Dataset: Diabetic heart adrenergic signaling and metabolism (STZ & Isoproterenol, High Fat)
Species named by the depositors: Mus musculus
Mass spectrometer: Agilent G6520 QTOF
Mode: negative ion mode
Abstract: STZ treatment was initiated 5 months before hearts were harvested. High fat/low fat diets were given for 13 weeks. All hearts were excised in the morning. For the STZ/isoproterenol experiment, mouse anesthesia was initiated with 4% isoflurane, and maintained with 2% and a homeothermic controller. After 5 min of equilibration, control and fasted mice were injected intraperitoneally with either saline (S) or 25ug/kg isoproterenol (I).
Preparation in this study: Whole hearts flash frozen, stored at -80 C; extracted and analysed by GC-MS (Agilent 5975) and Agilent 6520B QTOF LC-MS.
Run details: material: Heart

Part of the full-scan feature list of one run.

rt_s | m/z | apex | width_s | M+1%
1909 | 132.870 | 7.3e2 | 70 | -
1910 | 171.138 | 7.2e2 | 52 | -
1910 | 192.912 | 7.0e2 | 24 | -
1911 | 332.272 | 1.4e3 | 211 | -
1911 | 314.911 | 8.1e2 | 9 | -
1912 | 316.886 | 1.1e3 | 12 | -
1912 | 156.949 | 7.3e2 | 13 | -
1912 | 174.954 | 7.1e2 | 7 | -
1913 | 259.925 | 1.1e3 | 20 | -
1913 | 209.071 | 8.9e2 | 14 | -
1913 | 287.914 | 8.6e2 | 33 | -
1915 | 192.070 | 8.8e2 | 26 | -
1915 | 380.977 | 8.5e2 | 54 | -
1917 | 389.307 | 8.1e2 | 14 | -
1917 | 253.021 | 7.2e2 | 37 | -
1918 | 316.880 | 1.1e3 | 6 | -
1918 | 327.030 | 8.4e2 | 8 | -
1918 | 361.188 | 6.8e2 | 16 | -
1919 | 1122.019 | 8.0e2 | 272 | -
1919 | 965.999 | 7.2e2 | 109 | -
1919 | 197.808 | 6.9e2 | 11 | -
1920 | 332.918 | 8.2e2 | 40 | -
1920 | 227.203 | 8.1e2 | 49 | -
1921 | 465.134 | 1.4e3 | 41 | -
1921 | 600.237 | 7.5e2 | 66 | -
1922 | 318.150 | 7.6e2 | 68 | -
1923 | 214.915 | 8.2e2 | 28 | -
1923 | 234.998 | 7.0e2 | 13 | -
1924 | 290.063 | 7.2e2 | 6 | -
1924 | 212.083 | 7.2e2 | 43 | -
1926 | 209.068 | 8.6e2 | 13 | -
1926 | 265.029 | 7.8e2 | 55 | -
1926 | 256.239 | 7.1e2 | 19 | -
1928 | 280.988 | 7.7e2 | 16 | -
1929 | 156.950 | 9.4e2 | 14 | -
1929 | 230.988 | 7.3e2 | 40 | -
1930 | 273.885 | 9.0e2 | 53 | -
1931 | 314.907 | 8.7e2 | 46 | -
1932 | 290.067 | 7.6e2 | 7 | -
1933 | 174.061 | 1.1e3 | 26 | -
